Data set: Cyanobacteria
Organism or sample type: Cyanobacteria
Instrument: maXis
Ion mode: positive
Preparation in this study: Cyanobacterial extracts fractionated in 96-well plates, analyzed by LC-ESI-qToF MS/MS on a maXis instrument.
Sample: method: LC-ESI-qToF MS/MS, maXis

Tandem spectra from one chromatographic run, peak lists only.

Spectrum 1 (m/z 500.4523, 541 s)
105.066 / 71%
147.093 / 41%
160.082 / 42%
160.949 / 40%
162.933 / 35%
177.128 / 37%
192.816 / 39%
217.174 / 44%
220.192 / 35%
247.180 / 35%
294.952 / 36%
312.934 / 35%
338.375 / 100%
371.254 / 41%
372.349 / 41%
373.358 / 70%
431.281 / 39%
461.244 / 38%
461.528 / 37%
480.319 / 47%
497.581 / 50%
498.832 / 42%

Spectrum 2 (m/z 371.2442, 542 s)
100.079 / 18%
139.113 / 20%
181.947 / 22%
242.180 / 20%
252.095 / 19%
282.002 / 18%
307.706 / 21%
310.881 / 17%
315.053 / 17%
327.266 / 100%
328.270 / 49%
329.274 / 15%
353.227 / 24%
355.227 / 22%
368.314 / 62%
369.181 / 21%
369.215 / 16%
369.260 / 44%
369.301 / 26%

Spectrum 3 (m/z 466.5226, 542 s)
127.120 / 48%
153.077 / 54%
156.016 / 60%
215.276 / 51%
242.282 / 48%
259.079 / 52%
266.116 / 68%
270.324 / 46%
338.380 / 100%
346.845 / 46%
357.139 / 49%
379.233 / 46%
387.440 / 49%
400.208 / 62%
400.989 / 45%
443.702 / 49%
464.452 / 46%

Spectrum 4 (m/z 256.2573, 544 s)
109.088 / 61%
111.110 / 59%
129.162 / 83%
159.086 / 75%
169.861 / 69%
178.987 / 87%
179.111 / 83%
180.022 / 70%
187.086 / 67%
203.916 / 61%
205.003 / 69%
210.820 / 75%
212.789 / 62%
213.920 / 91%
214.106 / 87%
214.996 / 59%
219.174 / 62%
232.134 / 62%
234.965 / 75%
236.160 / 83%
238.251 / 100%
239.259 / 77%

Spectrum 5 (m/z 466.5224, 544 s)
145.015 / 47%
185.204 / 41%
200.951 / 35%
239.237 / 35%
262.924 / 46%
285.936 / 39%
335.245 / 40%
338.380 / 100%
340.378 / 42%
350.379 / 35%
378.370 / 49%
379.094 / 41%
389.794 / 44%
414.055 / 44%
425.160 / 44%
428.285 / 46%
450.499 / 38%
462.108 / 27%
463.312 / 39%

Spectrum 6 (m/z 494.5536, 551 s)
131.114 / 63%
131.984 / 75%
142.940 / 68%
155.093 / 65%
169.162 / 63%
206.115 / 69%
226.949 / 89%
242.286 / 76%
268.312 / 68%
288.917 / 100%
343.188 / 65%
362.917 / 70%
372.358 / 68%
381.300 / 66%
390.344 / 63%
395.445 / 72%
400.348 / 68%
424.897 / 65%
459.703 / 73%
469.251 / 68%
486.787 / 82%
492.542 / 97%

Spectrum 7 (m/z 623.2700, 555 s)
104.059 / 15%
157.064 / 15%
226.951 / 28%
249.243 / 15%
298.926 / 26%
320.178 / 18%
381.337 / 15%
382.457 / 18%
383.132 / 17%
435.261 / 16%
437.245 / 15%
463.216 / 21%
477.229 / 18%
478.232 / 58%
493.272 / 16%
506.268 / 15%
550.257 / 100%
551.262 / 59%
552.272 / 18%
554.976 / 16%
585.963 / 16%
620.440 / 17%

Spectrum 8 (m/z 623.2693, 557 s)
98.983 / 18%
175.147 / 18%
211.129 / 23%
262.144 / 20%
265.136 / 18%
291.156 / 21%
296.721 / 21%
365.180 / 20%
375.055 / 20%
451.242 / 20%
452.757 / 19%
461.857 / 18%
477.228 / 20%
509.282 / 20%
510.253 / 21%
522.605 / 23%
523.588 / 20%
537.294 / 19%
549.257 / 20%
550.255 / 100%
551.259 / 41%
595.265 / 29%

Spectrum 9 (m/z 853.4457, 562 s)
158.961 / 28%
225.113 / 33%
226.957 / 33%
290.020 / 34%
306.242 / 30%
336.927 / 30%
355.685 / 28%
370.149 / 33%
378.919 / 27%
395.212 / 31%
513.522 / 27%
548.353 / 27%
583.253 / 76%
585.236 / 31%
585.708 / 29%
586.720 / 27%
589.466 / 45%
597.221 / 33%
630.815 / 34%
717.781 / 31%
809.014 / 30%
851.446 / 100%

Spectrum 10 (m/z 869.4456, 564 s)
159.971 / 35%
168.958 / 31%
226.946 / 45%
270.989 / 46%
288.915 / 51%
401.049 / 42%
499.164 / 43%
571.173 / 34%
583.248 / 90%
595.230 / 32%
655.272 / 100%
697.321 / 57%
711.337 / 53%
754.394 / 30%
765.378 / 29%
783.395 / 40%
795.394 / 70%
796.391 / 60%
796.804 / 32%
851.469 / 34%
853.460 / 38%
867.429 / 75%

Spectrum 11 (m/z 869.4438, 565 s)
242.927 / 28%
252.982 / 25%
270.988 / 33%
301.212 / 29%
427.074 / 29%
429.081 / 33%
482.349 / 25%
583.252 / 34%
584.249 / 46%
599.229 / 31%
655.269 / 100%
656.271 / 29%
696.306 / 28%
725.357 / 29%
753.386 / 37%
783.379 / 30%
794.805 / 28%
795.392 / 61%
796.385 / 33%
797.388 / 27%
851.434 / 29%
859.153 / 27%

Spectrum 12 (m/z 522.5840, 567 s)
144.065 / 29%
158.968 / 36%
164.083 / 28%
248.907 / 26%
252.171 / 29%
253.158 / 25%
270.315 / 50%
300.708 / 29%
320.857 / 43%
321.769 / 35%
383.189 / 31%
396.784 / 25%
407.838 / 25%
421.369 / 30%
456.854 / 24%
460.690 / 26%
461.267 / 27%
465.260 / 27%
484.796 / 27%
520.453 / 25%
520.584 / 100%
520.821 / 25%

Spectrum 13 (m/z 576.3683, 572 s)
238.112 / 54%
243.147 / 75%
268.958 / 64%
294.928 / 61%
311.225 / 74%
368.776 / 58%
368.871 / 55%
381.302 / 61%
421.352 / 65%
437.365 / 72%
439.758 / 87%
442.868 / 75%
482.244 / 55%
501.315 / 75%
503.246 / 78%
512.802 / 61%
545.375 / 58%
573.384 / 100%
573.473 / 64%
573.907 / 78%
574.348 / 67%
574.403 / 97%

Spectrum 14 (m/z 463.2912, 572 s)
137.132 / 44%
159.039 / 54%
226.946 / 100%
242.251 / 51%
242.288 / 49%
242.989 / 45%
286.034 / 51%
298.283 / 50%
339.182 / 51%
354.103 / 44%
355.130 / 65%
355.156 / 48%
390.211 / 51%
440.785 / 44%
460.793 / 55%

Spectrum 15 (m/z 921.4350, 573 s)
158.966 / 47%
176.073 / 36%
227.004 / 45%
247.935 / 43%
270.979 / 37%
336.325 / 36%
567.296 / 39%
571.181 / 43%
577.247 / 42%
597.218 / 37%
620.738 / 38%
678.985 / 58%
680.526 / 40%
781.079 / 43%
787.841 / 39%
790.008 / 57%
790.301 / 36%
853.389 / 36%
853.470 / 86%
854.471 / 100%
875.472 / 41%
885.654 / 37%

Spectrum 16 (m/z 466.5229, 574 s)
105.066 / 75%
127.123 / 89%
147.127 / 89%
184.144 / 65%
243.296 / 78%
252.873 / 77%
263.121 / 66%
264.975 / 57%
314.831 / 60%
339.295 / 75%
348.077 / 66%
351.949 / 57%
387.817 / 68%
391.163 / 91%
398.399 / 57%
407.251 / 82%
430.066 / 65%
430.934 / 65%
432.815 / 100%
446.285 / 80%
457.688 / 68%
464.298 / 100%

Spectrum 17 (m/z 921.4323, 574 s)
158.961 / 26%
175.957 / 26%
195.142 / 23%
226.948 / 25%
247.208 / 23%
266.945 / 27%
300.087 / 23%
454.780 / 25%
463.308 / 26%
471.233 / 28%
557.785 / 37%
565.284 / 23%
572.228 / 24%
583.256 / 42%
601.331 / 26%
725.068 / 24%
789.982 / 24%
790.006 / 23%
852.455 / 31%
853.467 / 70%
854.478 / 100%
909.475 / 24%

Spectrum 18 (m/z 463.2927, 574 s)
172.989 / 68%
227.064 / 55%
242.284 / 100%
242.929 / 51%
243.284 / 61%
264.016 / 55%
270.321 / 65%
297.229 / 56%
364.291 / 86%
373.131 / 53%
394.911 / 58%
398.908 / 56%
424.184 / 59%
430.248 / 73%
447.277 / 56%
457.160 / 71%
457.309 / 68%

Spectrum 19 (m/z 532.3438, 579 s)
143.073 / 29%
168.177 / 41%
188.103 / 36%
220.931 / 29%
226.951 / 83%
394.231 / 32%
395.235 / 35%
395.726 / 30%
433.416 / 32%
445.368 / 68%
449.730 / 36%
461.442 / 30%
465.233 / 30%
498.067 / 32%
521.364 / 37%
521.877 / 39%
522.369 / 32%
529.378 / 38%
529.470 / 33%
529.885 / 59%
530.372 / 46%
530.529 / 100%

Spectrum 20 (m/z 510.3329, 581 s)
177.109 / 11%
188.100 / 11%
200.897 / 10%
214.156 / 11%
226.959 / 12%
232.136 / 9%
252.123 / 12%
255.064 / 9%
284.299 / 9%
326.667 / 9%
356.906 / 10%
373.211 / 8%
381.760 / 11%
426.716 / 8%
499.348 / 10%
500.352 / 11%
505.024 / 9%
507.373 / 8%
507.534 / 11%
507.884 / 11%
508.545 / 92%
508.581 / 100%

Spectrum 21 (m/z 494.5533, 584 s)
106.951 / 45%
113.139 / 29%
185.134 / 44%
193.046 / 34%
215.118 / 29%
221.150 / 41%
226.952 / 64%
242.850 / 33%
288.922 / 39%
289.935 / 29%
292.911 / 34%
322.973 / 29%
341.061 / 34%
387.800 / 37%
393.354 / 33%
405.802 / 39%
429.183 / 29%
451.784 / 29%
464.380 / 31%
488.823 / 30%
489.135 / 32%
492.550 / 100%

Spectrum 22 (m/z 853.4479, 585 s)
227.959 / 10%
260.192 / 10%
270.981 / 17%
314.185 / 10%
341.059 / 10%
349.224 / 11%
371.165 / 13%
579.248 / 12%
583.253 / 58%
584.247 / 24%
595.224 / 28%
595.299 / 10%
596.217 / 11%
597.242 / 26%
609.440 / 13%
645.410 / 10%
787.517 / 11%
810.407 / 10%
815.472 / 12%
815.517 / 11%
850.652 / 10%
851.451 / 100%

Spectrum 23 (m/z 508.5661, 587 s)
145.130 / 43%
192.107 / 70%
226.067 / 48%
256.273 / 100%
257.256 / 44%
270.311 / 43%
272.298 / 48%
285.290 / 42%
314.249 / 42%
316.805 / 70%
343.760 / 63%
370.950 / 43%
378.319 / 47%
408.791 / 42%
458.403 / 40%
493.560 / 41%
506.324 / 41%

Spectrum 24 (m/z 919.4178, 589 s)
158.136 / 35%
218.924 / 35%
226.950 / 100%
288.929 / 36%
306.900 / 34%
344.913 / 37%
387.142 / 34%
496.412 / 34%
583.241 / 40%
592.825 / 39%
598.829 / 34%
650.816 / 35%
677.975 / 38%
783.779 / 34%
851.452 / 44%
852.458 / 48%
853.443 / 47%
853.492 / 63%
854.104 / 43%
855.483 / 41%
872.765 / 38%
915.589 / 34%

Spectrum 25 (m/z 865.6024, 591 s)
226.951 / 40%
286.979 / 17%
301.212 / 23%
320.873 / 16%
325.137 / 15%
459.052 / 23%
471.135 / 16%
501.090 / 15%
539.161 / 26%
571.168 / 16%
583.253 / 37%
584.255 / 17%
595.222 / 19%
655.276 / 30%
753.392 / 15%
777.364 / 18%
777.409 / 16%
795.395 / 100%
796.395 / 37%
797.409 / 18%
851.460 / 36%
852.474 / 17%

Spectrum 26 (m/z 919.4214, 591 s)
174.944 / 54%
226.953 / 90%
273.195 / 40%
290.270 / 41%
341.947 / 46%
466.213 / 42%
466.522 / 58%
488.853 / 48%
536.118 / 43%
561.339 / 43%
565.969 / 62%
583.237 / 58%
634.860 / 43%
700.319 / 50%
741.679 / 46%
746.396 / 44%
747.495 / 44%
851.462 / 100%
852.454 / 63%
853.457 / 95%
865.583 / 51%
897.730 / 45%

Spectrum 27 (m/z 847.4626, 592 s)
226.947 / 17%
230.990 / 10%
313.277 / 10%
353.268 / 16%
362.928 / 10%
536.404 / 10%
579.288 / 14%
583.251 / 14%
587.463 / 69%
588.466 / 25%
595.218 / 9%
603.464 / 15%
743.403 / 36%
744.401 / 13%
745.395 / 12%
813.480 / 100%
814.479 / 47%
815.475 / 17%
816.472 / 9%
829.472 / 27%
830.477 / 10%
847.472 / 26%

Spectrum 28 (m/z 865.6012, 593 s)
168.955 / 17%
286.985 / 27%
301.205 / 19%
314.264 / 15%
320.852 / 18%
329.028 / 18%
397.331 / 15%
401.050 / 14%
459.059 / 19%
539.154 / 17%
577.240 / 20%
583.261 / 28%
584.258 / 16%
655.276 / 43%
751.330 / 18%
777.381 / 31%
783.394 / 18%
795.391 / 100%
796.402 / 50%
797.395 / 18%
851.454 / 32%
863.582 / 14%

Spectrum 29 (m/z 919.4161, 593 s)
158.963 / 46%
242.924 / 40%
362.928 / 38%
404.920 / 48%
454.376 / 37%
466.541 / 100%
467.539 / 36%
468.536 / 40%
544.951 / 41%
570.262 / 39%
589.099 / 39%
595.222 / 62%
611.421 / 41%
714.819 / 42%
766.171 / 37%
783.762 / 39%
814.826 / 40%
831.368 / 38%
851.459 / 76%
852.449 / 47%
853.467 / 94%
903.744 / 37%

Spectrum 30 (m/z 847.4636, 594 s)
176.104 / 12%
226.951 / 24%
331.224 / 15%
349.231 / 14%
353.265 / 21%
354.275 / 16%
365.233 / 12%
477.322 / 15%
587.462 / 79%
588.462 / 17%
603.453 / 20%
604.467 / 15%
663.448 / 19%
743.404 / 28%
744.405 / 21%
813.475 / 100%
814.486 / 58%
815.481 / 25%
816.497 / 13%
829.466 / 28%
845.444 / 13%
847.472 / 48%

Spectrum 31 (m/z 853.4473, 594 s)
158.960 / 8%
168.957 / 8%
226.946 / 13%
270.986 / 14%
301.198 / 10%
313.174 / 9%
323.106 / 9%
328.238 / 9%
348.024 / 9%
348.050 / 10%
477.339 / 9%
583.254 / 31%
583.428 / 9%
584.261 / 15%
585.254 / 20%
588.459 / 13%
595.212 / 25%
597.220 / 9%
815.489 / 34%
851.454 / 100%
851.567 / 11%
851.630 / 14%

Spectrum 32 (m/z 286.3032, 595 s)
107.971 / 34%
134.119 / 35%
169.203 / 28%
210.903 / 28%
218.118 / 27%
220.934 / 34%
238.957 / 24%
243.119 / 22%
245.892 / 22%
259.871 / 32%
261.889 / 25%
263.901 / 27%
265.036 / 21%
268.299 / 30%
284.295 / 100%

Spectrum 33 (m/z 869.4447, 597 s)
144.051 / 30%
158.966 / 48%
226.951 / 61%
252.972 / 52%
301.213 / 30%
471.122 / 30%
472.140 / 31%
527.183 / 26%
583.249 / 44%
595.223 / 41%
651.426 / 28%
655.264 / 36%
656.271 / 29%
669.288 / 36%
711.333 / 29%
727.358 / 28%
775.793 / 27%
795.391 / 100%
796.395 / 65%
797.416 / 46%
865.615 / 74%
867.567 / 60%

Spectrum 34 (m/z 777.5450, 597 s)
185.044 / 63%
226.944 / 80%
288.946 / 67%
294.948 / 62%
312.825 / 58%
381.158 / 65%
410.313 / 65%
480.563 / 73%
488.400 / 68%
497.294 / 67%
520.605 / 68%
533.495 / 100%
536.289 / 65%
550.486 / 40%
664.402 / 63%
707.824 / 63%
729.603 / 62%
735.669 / 68%
774.418 / 62%
774.869 / 60%
775.028 / 78%
775.438 / 63%

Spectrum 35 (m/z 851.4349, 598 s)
226.952 / 52%
285.983 / 22%
301.215 / 63%
329.030 / 25%
362.928 / 23%
580.340 / 22%
583.246 / 86%
584.238 / 29%
584.269 / 27%
587.467 / 38%
588.470 / 41%
595.213 / 27%
597.231 / 28%
605.467 / 33%
636.310 / 22%
745.410 / 22%
805.539 / 26%
813.475 / 34%
814.489 / 100%
815.479 / 31%
829.453 / 32%
848.459 / 26%

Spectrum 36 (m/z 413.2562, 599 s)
98.096 / 18%
109.105 / 20%
163.940 / 17%
189.015 / 13%
260.898 / 18%
301.138 / 100%
302.149 / 17%
325.809 / 23%
327.813 / 23%
343.126 / 19%
349.028 / 19%
355.182 / 15%
370.065 / 17%
371.160 / 19%
383.283 / 15%
409.937 / 16%
410.471 / 99%
411.473 / 76%

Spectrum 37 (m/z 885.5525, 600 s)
138.869 / 9%
158.963 / 7%
200.953 / 8%
214.150 / 7%
253.880 / 7%
359.788 / 9%
410.473 / 11%
413.265 / 36%
413.336 / 7%
414.259 / 10%
415.271 / 15%
430.892 / 7%
442.295 / 7%
447.227 / 7%
494.409 / 7%
494.566 / 56%
495.300 / 100%
495.569 / 24%
496.304 / 28%
587.159 / 7%
650.283 / 7%
708.751 / 7%

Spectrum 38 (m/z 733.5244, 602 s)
158.961 / 51%
226.953 / 94%
238.247 / 58%
257.275 / 64%
263.124 / 69%
268.850 / 49%
303.867 / 60%
325.216 / 49%
384.183 / 52%
414.302 / 68%
430.911 / 100%
466.522 / 56%
473.326 / 60%
491.263 / 60%
494.570 / 66%
523.620 / 52%
556.530 / 79%
573.483 / 65%
594.842 / 51%
599.735 / 56%
701.194 / 55%
707.469 / 53%

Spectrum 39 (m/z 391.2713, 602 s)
149.027 / 100%
150.030 / 48%
184.898 / 38%
223.101 / 34%
241.842 / 30%
274.838 / 36%
279.158 / 30%
280.230 / 51%
288.293 / 28%
294.179 / 43%
307.224 / 31%
325.176 / 45%
351.068 / 36%
383.247 / 42%
384.171 / 35%
389.222 / 34%
389.312 / 46%

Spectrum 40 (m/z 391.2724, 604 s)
118.091 / 23%
129.991 / 24%
149.024 / 100%
163.986 / 23%
175.951 / 21%
184.893 / 38%
187.928 / 22%
191.101 / 29%
202.010 / 25%
226.102 / 26%
226.947 / 29%
227.959 / 24%
244.898 / 22%
252.873 / 47%
257.112 / 24%
279.169 / 24%
313.155 / 24%
350.274 / 21%
366.349 / 26%
383.236 / 22%
389.252 / 35%
389.395 / 23%

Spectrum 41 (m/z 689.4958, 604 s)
226.955 / 100%
237.921 / 50%
315.849 / 54%
320.186 / 53%
320.863 / 48%
346.785 / 44%
360.253 / 46%
362.932 / 45%
369.831 / 45%
381.691 / 49%
391.296 / 41%
412.113 / 68%
461.356 / 43%
467.352 / 44%
480.550 / 43%
562.419 / 45%
574.481 / 45%
577.397 / 52%
670.552 / 46%
686.588 / 44%
687.455 / 46%
687.636 / 45%

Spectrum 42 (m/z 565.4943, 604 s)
155.199 / 53%
165.125 / 44%
194.173 / 43%
205.178 / 51%
214.145 / 45%
215.149 / 48%
226.950 / 100%
256.191 / 43%
296.906 / 50%
297.228 / 84%
313.272 / 99%
362.912 / 46%
362.939 / 92%
372.385 / 49%
382.858 / 54%
392.297 / 43%
430.912 / 53%
435.756 / 42%
436.699 / 47%
477.396 / 58%
532.350 / 50%
563.860 / 42%

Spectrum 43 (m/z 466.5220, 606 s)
184.890 / 49%
215.261 / 51%
226.948 / 72%
237.118 / 52%
239.244 / 63%
242.282 / 100%
252.871 / 48%
258.916 / 54%
300.998 / 48%
330.322 / 52%
332.823 / 54%
343.196 / 55%
353.788 / 63%
388.738 / 55%
391.269 / 47%
401.066 / 48%
434.025 / 61%
434.233 / 54%
439.846 / 48%
446.541 / 53%
461.690 / 54%
464.504 / 59%

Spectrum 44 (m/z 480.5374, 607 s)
133.066 / 71%
186.181 / 100%
207.143 / 86%
216.919 / 54%
226.946 / 57%
242.285 / 60%
243.290 / 67%
253.884 / 71%
288.915 / 49%
343.185 / 59%
396.963 / 62%
412.299 / 60%
413.274 / 76%
434.241 / 75%
436.475 / 79%
441.291 / 63%
445.297 / 78%
445.780 / 76%
477.310 / 63%
477.340 / 56%
477.387 / 57%
478.539 / 70%

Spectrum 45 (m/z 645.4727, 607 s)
119.160 / 65%
158.962 / 61%
165.035 / 53%
226.952 / 100%
241.153 / 47%
250.253 / 47%
263.115 / 56%
265.231 / 52%
285.274 / 53%
306.901 / 46%
346.864 / 47%
357.200 / 46%
362.936 / 52%
392.924 / 53%
416.282 / 44%
420.867 / 42%
523.243 / 65%
583.702 / 54%
623.906 / 44%
628.493 / 49%
643.430 / 45%
643.514 / 59%

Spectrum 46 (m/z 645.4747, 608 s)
158.963 / 28%
226.950 / 46%
227.951 / 30%
228.946 / 32%
257.135 / 28%
306.887 / 32%
328.949 / 28%
340.356 / 32%
365.185 / 35%
368.990 / 29%
373.904 / 30%
414.797 / 33%
442.870 / 100%
444.862 / 43%
451.387 / 29%
498.912 / 34%
576.879 / 34%
604.806 / 38%
625.513 / 28%
642.408 / 59%
643.438 / 51%
643.546 / 52%

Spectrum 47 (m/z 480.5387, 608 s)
210.906 / 64%
226.951 / 100%
294.853 / 75%
369.866 / 65%
413.282 / 71%
414.268 / 58%
427.791 / 67%
438.340 / 69%
450.803 / 65%
464.500 / 73%
478.223 / 78%
478.332 / 73%

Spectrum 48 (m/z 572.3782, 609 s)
156.917 / 56%
175.139 / 53%
214.150 / 58%
219.905 / 52%
248.133 / 79%
272.196 / 52%
288.111 / 57%
298.861 / 64%
313.177 / 53%
336.821 / 52%
437.186 / 51%
460.260 / 96%
467.313 / 83%
478.201 / 78%
512.374 / 84%
539.512 / 72%
550.714 / 60%
554.995 / 53%
569.450 / 60%
570.337 / 100%
570.419 / 53%
570.857 / 53%

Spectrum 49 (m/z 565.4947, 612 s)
138.111 / 18%
151.123 / 15%
158.965 / 27%
159.011 / 16%
226.953 / 100%
227.155 / 41%
240.125 / 16%
247.127 / 18%
270.992 / 17%
294.942 / 34%
296.331 / 16%
297.228 / 23%
362.931 / 99%
430.915 / 43%
431.905 / 24%
467.533 / 17%
496.877 / 16%
504.037 / 19%
506.471 / 19%
562.365 / 16%
562.858 / 17%
563.950 / 21%

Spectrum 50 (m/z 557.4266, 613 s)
216.923 / 46%
226.953 / 61%
260.099 / 45%
272.935 / 46%
288.922 / 55%
288.950 / 47%
313.279 / 56%
329.130 / 61%
362.910 / 47%
375.803 / 46%
386.849 / 53%
422.886 / 58%
424.903 / 67%
489.809 / 45%
491.405 / 44%
526.841 / 46%
533.899 / 54%
554.378 / 48%
555.346 / 100%
555.385 / 46%
555.535 / 51%
555.840 / 49%

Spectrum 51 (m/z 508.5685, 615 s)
90.980 / 75%
157.085 / 100%
158.966 / 69%
163.090 / 56%
180.078 / 59%
210.199 / 63%
245.016 / 65%
270.318 / 76%
273.946 / 65%
284.298 / 63%
285.291 / 56%
288.919 / 63%
354.815 / 57%
372.170 / 65%
381.341 / 78%
408.268 / 60%
413.266 / 65%
431.182 / 57%
439.153 / 59%
487.966 / 56%
506.355 / 57%
506.579 / 59%

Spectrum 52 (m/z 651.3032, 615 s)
226.951 / 15%
321.331 / 15%
343.182 / 14%
390.876 / 13%
426.163 / 14%
463.210 / 25%
475.212 / 17%
478.248 / 15%
479.235 / 14%
532.181 / 14%
549.298 / 19%
559.281 / 21%
561.286 / 34%
563.271 / 19%
565.283 / 21%
577.286 / 16%
578.285 / 100%
579.298 / 31%
623.284 / 28%
633.310 / 22%
649.423 / 20%
649.458 / 20%

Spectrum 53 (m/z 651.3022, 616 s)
252.136 / 17%
362.925 / 45%
363.923 / 16%
379.924 / 19%
422.227 / 16%
430.909 / 21%
437.241 / 16%
447.012 / 16%
449.229 / 20%
463.208 / 30%
476.208 / 21%
477.231 / 23%
478.230 / 27%
503.240 / 26%
550.262 / 17%
561.282 / 28%
577.296 / 21%
578.285 / 100%
579.296 / 81%
607.319 / 27%
623.286 / 19%
649.449 / 38%

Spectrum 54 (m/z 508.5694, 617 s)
158.963 / 39%
190.903 / 43%
204.974 / 40%
226.955 / 34%
256.301 / 36%
262.902 / 35%
271.323 / 34%
284.296 / 44%
284.827 / 38%
286.310 / 34%
287.075 / 48%
320.190 / 58%
346.786 / 40%
350.714 / 40%
368.104 / 34%
414.783 / 100%
430.909 / 36%
443.342 / 36%
460.182 / 44%
469.800 / 39%
504.819 / 34%
506.256 / 39%

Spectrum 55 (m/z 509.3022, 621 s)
126.939 / 73%
159.114 / 69%
226.945 / 68%
257.272 / 68%
270.323 / 94%
284.289 / 65%
285.287 / 81%
356.857 / 66%
371.211 / 71%
373.915 / 100%
374.443 / 63%
374.879 / 73%
380.382 / 71%
394.069 / 74%
414.809 / 63%
442.864 / 71%
463.732 / 66%
489.812 / 86%
506.502 / 63%
507.561 / 87%
507.618 / 76%
507.717 / 71%

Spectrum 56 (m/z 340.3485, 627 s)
107.962 / 54%
171.189 / 53%
198.184 / 62%
250.130 / 43%
254.280 / 39%
259.175 / 52%
275.073 / 54%
275.113 / 46%
338.337 / 100%

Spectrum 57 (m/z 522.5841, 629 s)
111.017 / 37%
142.945 / 37%
184.888 / 66%
235.121 / 30%
247.825 / 36%
252.872 / 71%
270.027 / 36%
270.276 / 33%
270.316 / 100%
271.330 / 31%
320.859 / 62%
343.772 / 32%
367.936 / 32%
388.858 / 60%
405.851 / 34%
409.326 / 31%
452.245 / 32%
456.849 / 34%
489.184 / 38%
491.934 / 34%
520.533 / 50%
520.579 / 72%

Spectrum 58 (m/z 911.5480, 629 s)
146.115 / 40%
158.963 / 41%
162.093 / 53%
200.959 / 46%
226.952 / 100%
289.908 / 46%
311.288 / 43%
357.147 / 43%
438.198 / 41%
494.560 / 41%
568.715 / 40%
568.829 / 46%
611.712 / 50%
657.355 / 63%
702.338 / 52%
740.401 / 41%
774.314 / 52%
794.974 / 49%
801.756 / 43%
850.646 / 46%
868.256 / 43%
909.571 / 44%

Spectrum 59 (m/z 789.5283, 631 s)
226.951 / 37%
233.082 / 32%
235.096 / 29%
261.078 / 41%
279.087 / 54%
280.092 / 35%
297.094 / 63%
505.281 / 81%
556.775 / 32%
562.343 / 50%
564.338 / 30%
565.291 / 36%
617.402 / 62%
631.310 / 36%
675.439 / 35%
677.414 / 77%
678.420 / 40%
679.426 / 34%
729.528 / 34%
730.525 / 100%
786.593 / 36%
787.578 / 35%

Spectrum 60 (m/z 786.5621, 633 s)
154.021 / 20%
195.008 / 22%
207.103 / 30%
226.952 / 62%
233.078 / 25%
251.087 / 34%
263.141 / 20%
279.086 / 100%
297.099 / 34%
305.173 / 22%
306.186 / 25%
356.872 / 23%
362.924 / 28%
430.915 / 38%
482.393 / 21%
505.273 / 37%
617.400 / 51%
677.422 / 39%
678.427 / 26%
729.530 / 81%
730.535 / 28%
783.924 / 22%
